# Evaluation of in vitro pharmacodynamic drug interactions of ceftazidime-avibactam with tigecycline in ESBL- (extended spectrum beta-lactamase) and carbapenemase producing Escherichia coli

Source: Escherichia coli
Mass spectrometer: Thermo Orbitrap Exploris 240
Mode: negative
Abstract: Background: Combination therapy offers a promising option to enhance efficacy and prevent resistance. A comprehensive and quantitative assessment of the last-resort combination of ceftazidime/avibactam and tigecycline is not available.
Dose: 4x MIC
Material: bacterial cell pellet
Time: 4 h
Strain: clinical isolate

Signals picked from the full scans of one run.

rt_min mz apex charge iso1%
12.50 174.947 6.3e5 - -
12.50 231.099 3.4e5 1 8
12.50 194.901 3.2e5 - -
12.50 412.883 1.8e5 - -
12.50 213.088 1.5e5 1 11
12.50 232.903 1.1e5 - -
12.50 314.880 9.3e4 - -
12.50 329.076 8.9e4 - -
12.50 275.872 8.0e4 - -
12.50 532.841 7.8e4 - -
12.51 194.947 1.7e6 - -
12.51 178.885 6.3e5 - -
12.51 314.906 3.3e5 - -
12.51 254.913 3.2e5 - -
12.51 292.924 2.2e5 - -
12.51 236.903 1.1e5 - -
12.51 450.839 8.3e4 - -
12.51 334.880 8.2e4 - -
12.52 61.018 2.0e6 - -
12.52 133.992 1.0e5 - -
12.52 352.862 8.1e4 - -
12.53 198.918 1.3e5 - -
12.53 352.850 1.1e5 1 25
12.53 184.986 9.8e4 - -
12.54 73.030 4.6e5 - -
12.54 106.041 3.0e5 - -
12.54 184.959 1.3e5 - -
12.54 234.914 1.0e5 - -
12.55 252.924 9.2e4 - -
12.56 257.975 2.0e5 - -
12.56 166.975 9.2e4 - -
12.57 152.987 4.0e5 - -
12.58 191.020 1.0e6 1 7
12.58 272.883 8.3e5 - -
12.58 106.041 4.5e5 - -
12.58 205.036 1.6e5 - -
12.58 350.861 9.4e4 1 32
12.59 194.901 1.1e5 - -
12.61 133.014 5.5e5 - -
12.64 217.083 5.4e5 1 10
12.64 156.991 3.9e5 - -
12.65 106.041 2.4e5 - -
12.71 426.023 2.0e6 1 11
12.71 73.030 4.6e5 - -
12.71 587.030 3.7e5 1 15
12.71 89.025 3.5e5 - -
12.71 62.784 2.4e5 - -
12.71 177.041 1.4e5 - -
12.71 685.007 1.2e5 1 18
12.71 448.005 1.1e5 - -
12.72 603.004 1.3e5 1 20
12.73 61.018 2.0e6 - -
12.75 618.086 3.2e5 1 16
12.76 106.041 2.2e5 - -
12.76 168.981 1.4e5 - -
12.78 61.018 2.0e6 - -
12.78 233.078 1.0e6 1 8
12.78 322.045 3.0e5 1 11
12.79 73.030 4.5e5 - -
12.80 246.034 9.9e4 - -
12.82 246.028 2.2e5 - -
12.82 124.020 1.8e5 - -
12.82 366.990 1.1e5 - -
12.83 106.041 3.5e5 - -
12.83 284.987 9.5e4 - -
12.85 248.030 8.7e4 - -
12.86 269.013 2.7e5 - -
12.86 261.038 1.2e5 - -
12.87 61.018 1.9e6 - -
12.87 156.991 3.7e5 - -
12.87 219.062 2.3e5 1 12
12.91 115.004 1.2e6 - -
12.91 339.046 9.3e4 - -
12.92 338.545 5.0e5 1 6
12.92 73.030 4.4e5 - -
12.92 122.980 8.0e4 - -
12.93 678.095 1.6e5 1 24
12.94 61.018 1.8e6 - -
12.95 119.017 3.1e5 - -
12.95 106.041 1.7e5 - -
12.96 71.014 8.1e5 1 4
12.96 156.991 3.6e5 - -
12.96 172.958 2.5e5 - -
12.96 259.023 7.8e4 - -
12.98 156.991 4.0e5 - -
12.99 155.002 6.2e5 - -
12.99 314.931 8.7e4 - -
13.00 96.970 7.1e5 - -
13.01 289.033 1.4e5 1 6
13.02 179.038 1.6e5 - -
13.09 61.018 2.0e6 - -
13.09 313.931 2.6e5 - -
13.09 278.001 1.9e5 - -
13.09 355.979 9.0e4 - -
13.10 189.052 5.0e5 1 6
13.10 232.925 1.2e5 - -
13.10 362.051 1.0e5 1 13
13.11 639.109 1.4e6 1 22
13.11 96.970 5.6e5 - -
13.11 250.982 2.0e5 - -
13.11 286.912 1.7e5 - -
13.11 154.948 8.2e4 - -
13.12 242.151 2.3e5 1 16
13.12 203.068 1.4e5 1 7
13.12 288.909 7.8e4 - -
13.14 73.030 4.5e5 - -
13.14 179.038 1.7e5 - -
13.15 172.958 3.8e5 - -
13.20 156.991 3.8e5 - -
13.21 61.018 1.8e6 - -
13.21 83.025 4.2e5 - -
13.22 402.996 5.1e5 1 10
13.23 73.030 4.4e5 - -
13.24 423.031 8.6e4 - -
13.25 194.906 1.0e6 - -
13.27 146.966 1.0e6 - -
13.29 156.991 3.6e5 - -
13.34 460.205 8.7e4 - -
13.35 106.041 2.2e5 - -
13.37 134.895 4.7e5 - -
13.38 61.018 1.8e6 - -
13.38 156.991 3.8e5 - -
13.40 531.242 1.4e6 1 22
13.40 553.224 1.8e5 1 25
13.42 96.960 8.9e5 - -
13.43 208.935 3.9e5 - -
13.43 235.954 2.4e5 - -
13.43 210.932 1.5e5 - -
13.44 356.172 8.0e4 - -
13.45 134.895 9.7e5 - -
13.46 155.002 6.4e5 - -
13.46 165.020 3.7e5 1 9
13.46 136.892 3.2e5 - -
13.46 259.023 1.7e5 1 11
13.47 61.018 2.0e6 - -
13.47 116.929 7.6e5 - -
13.47 216.910 2.2e5 - -
13.47 138.971 2.0e5 - -
13.47 98.956 1.8e5 - -
13.47 237.953 1.8e5 1 12
13.47 273.883 1.6e5 - -
13.47 294.994 9.8e4 - -
13.47 265.148 8.4e4 - -
13.47 232.884 7.7e4 - -
13.48 195.906 1.8e6 1 9
13.48 191.020 1.3e6 1 6
13.48 236.953 1.2e6 1 2
13.48 272.883 8.2e5 - -
13.48 174.938 7.7e5 - -
13.48 192.912 5.8e5 - -
13.48 236.988 3.9e5 - -
13.48 252.915 3.7e5 - -
13.48 196.903 2.5e5 - -
13.48 205.035 2.3e5 1 10
13.48 196.895 2.3e5 - -
13.48 133.992 1.4e5 - -
13.48 196.905 1.4e5 - -
13.48 304.979 1.2e5 - -
13.48 273.891 1.1e5 - -
13.48 314.965 1.0e5 - -
13.48 279.035 1.0e5 - -
13.48 235.992 9.9e4 - -
13.48 176.895 9.6e4 - -
13.48 177.903 8.8e4 - -
13.49 133.014 2.2e6 1 5
13.49 135.895 1.0e5 - -
13.49 284.920 1.0e5 - -
13.49 117.929 8.2e4 - -
13.51 73.030 4.3e5 - -
13.55 61.018 1.9e6 - -
13.55 155.002 6.0e5 - -
13.55 313.931 2.7e5 - -
13.56 146.966 3.4e5 - -
13.57 116.929 5.1e5 - -
13.59 89.024 3.7e5 - -
13.60 83.025 5.2e5 - -
13.60 106.041 3.1e5 1 5
13.62 61.018 1.9e6 - -
13.62 146.966 6.6e5 - -
13.64 156.991 3.5e5 - -
13.65 155.002 6.5e5 - -
13.65 258.039 1.2e5 - -
13.66 146.966 7.8e5 - -
13.69 89.024 3.5e5 - -
13.71 184.986 3.3e5 1 3
13.72 517.227 1.6e5 1 25
13.74 116.929 4.3e5 - -
13.74 119.017 2.3e5 - -
13.74 250.982 1.9e5 - -
13.74 179.038 1.8e5 - -
13.75 73.030 4.5e5 - -
13.75 106.041 2.0e5 - -
13.76 302.147 1.4e5 1 15
13.80 61.018 1.9e6 - -
13.80 232.925 1.3e5 - -
13.80 252.979 7.8e4 - -
13.82 146.966 7.4e5 - -
13.83 156.991 3.7e5 - -
13.83 278.001 1.8e5 - -
13.84 286.912 1.6e5 - -
